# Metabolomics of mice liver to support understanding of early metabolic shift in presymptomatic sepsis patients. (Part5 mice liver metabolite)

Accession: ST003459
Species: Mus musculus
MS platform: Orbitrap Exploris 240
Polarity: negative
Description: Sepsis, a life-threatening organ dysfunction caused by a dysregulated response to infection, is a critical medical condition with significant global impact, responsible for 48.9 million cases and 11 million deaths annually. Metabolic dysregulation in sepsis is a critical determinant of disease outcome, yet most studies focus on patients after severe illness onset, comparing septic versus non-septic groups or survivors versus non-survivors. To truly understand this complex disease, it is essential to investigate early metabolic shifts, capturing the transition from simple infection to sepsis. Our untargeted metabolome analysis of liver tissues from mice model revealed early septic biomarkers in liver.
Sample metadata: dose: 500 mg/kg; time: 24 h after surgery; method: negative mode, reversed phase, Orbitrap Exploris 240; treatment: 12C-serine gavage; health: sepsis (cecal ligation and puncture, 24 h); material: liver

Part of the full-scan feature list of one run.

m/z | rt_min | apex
127.870 | 6.28 | 6.2e5
146.939 | 6.30 | 1.2e6
229.156 | 6.32 | 2.3e6
374.078 | 6.32 | 4.7e5
364.049 | 6.32 | 3.8e5
183.848 | 6.39 | 2.9e5
125.873 | 6.40 | 9.2e5
211.918 | 6.44 | 4.2e5
89.024 | 6.44 | 3.4e5
178.051 | 6.45 | 3.7e5
293.151 | 6.45 | 3.0e5
102.949 | 6.46 | 3.7e5
243.171 | 6.48 | 3.4e5
170.871 | 6.48 | 3.3e5
172.868 | 6.48 | 2.4e5
261.128 | 6.50 | 3.6e5
263.140 | 6.53 | 1.3e6
230.997 | 6.53 | 1.1e6
68.996 | 6.54 | 1.5e6
243.171 | 6.59 | 1.1e6
378.065 | 6.59 | 2.5e5
388.094 | 6.60 | 2.6e5
89.024 | 6.68 | 3.6e5
112.986 | 6.69 | 2.9e6
243.171 | 6.69 | 1.9e6
388.094 | 6.69 | 5.4e5
378.065 | 6.69 | 3.7e5
330.204 | 6.70 | 3.9e5
277.156 | 6.77 | 9.5e5
422.078 | 6.77 | 2.5e5
135.902 | 6.80 | 8.1e5
328.224 | 6.82 | 2.5e5
186.114 | 6.84 | 6.1e5
277.156 | 6.85 | 1.3e6
422.078 | 6.85 | 3.6e5
412.050 | 6.85 | 2.4e5
662.289 | 6.86 | 2.4e5
357.214 | 6.89 | 4.8e5
112.986 | 6.90 | 3.6e6
357.128 | 6.90 | 2.7e5
289.141 | 6.90 | 2.5e5
311.140 | 6.92 | 3.6e5
538.198 | 6.95 | 5.2e5
171.066 | 7.00 | 4.2e5
173.082 | 7.01 | 5.8e5
244.985 | 7.01 | 2.8e5
100.934 | 7.03 | 8.7e5
112.986 | 7.07 | 3.0e6
374.212 | 7.08 | 2.5e5
656.295 | 7.12 | 8.0e5
578.279 | 7.12 | 5.0e5
605.298 | 7.12 | 4.4e5
542.302 | 7.12 | 2.9e5
601.285 | 7.12 | 2.5e5
588.308 | 7.12 | 2.5e5
102.949 | 7.16 | 3.6e5
356.255 | 7.17 | 8.7e5
470.249 | 7.17 | 5.2e5
239.093 | 7.18 | 3.4e5
112.986 | 7.19 | 3.1e6
221.082 | 7.19 | 4.1e5
298.943 | 7.24 | 3.6e6
138.020 | 7.24 | 9.4e5
211.098 | 7.24 | 2.9e5
309.963 | 7.27 | 5.3e5
299.935 | 7.27 | 2.6e5
187.098 | 7.28 | 3.8e6
339.956 | 7.28 | 3.6e5
68.996 | 7.29 | 1.5e6
223.028 | 7.29 | 5.1e5
171.103 | 7.32 | 9.3e5
214.145 | 7.36 | 2.6e5
412.207 | 7.38 | 1.1e6
361.209 | 7.38 | 7.7e5
334.191 | 7.38 | 5.3e5
253.192 | 7.38 | 4.8e5
344.219 | 7.39 | 1.2e6
298.214 | 7.39 | 6.8e5
236.096 | 7.39 | 3.3e5
89.024 | 7.39 | 3.2e5
223.028 | 7.40 | 6.3e5
287.198 | 7.41 | 3.4e5
309.101 | 7.44 | 4.6e5
201.113 | 7.50 | 4.0e5
228.161 | 7.56 | 3.2e5
250.976 | 7.59 | 2.4e5
309.101 | 7.62 | 4.4e5
215.129 | 7.68 | 4.4e5
299.198 | 7.68 | 3.7e5
431.229 | 7.68 | 2.4e5
242.176 | 7.72 | 2.4e6
125.873 | 7.72 | 4.8e5
413.975 | 7.73 | 9.2e5
297.047 | 7.73 | 6.7e5
112.986 | 7.74 | 3.7e6
394.890 | 7.81 | 4.6e5
383.982 | 7.83 | 4.4e6
373.953 | 7.83 | 1.8e6
396.960 | 7.83 | 3.9e5
381.987 | 7.83 | 2.6e5
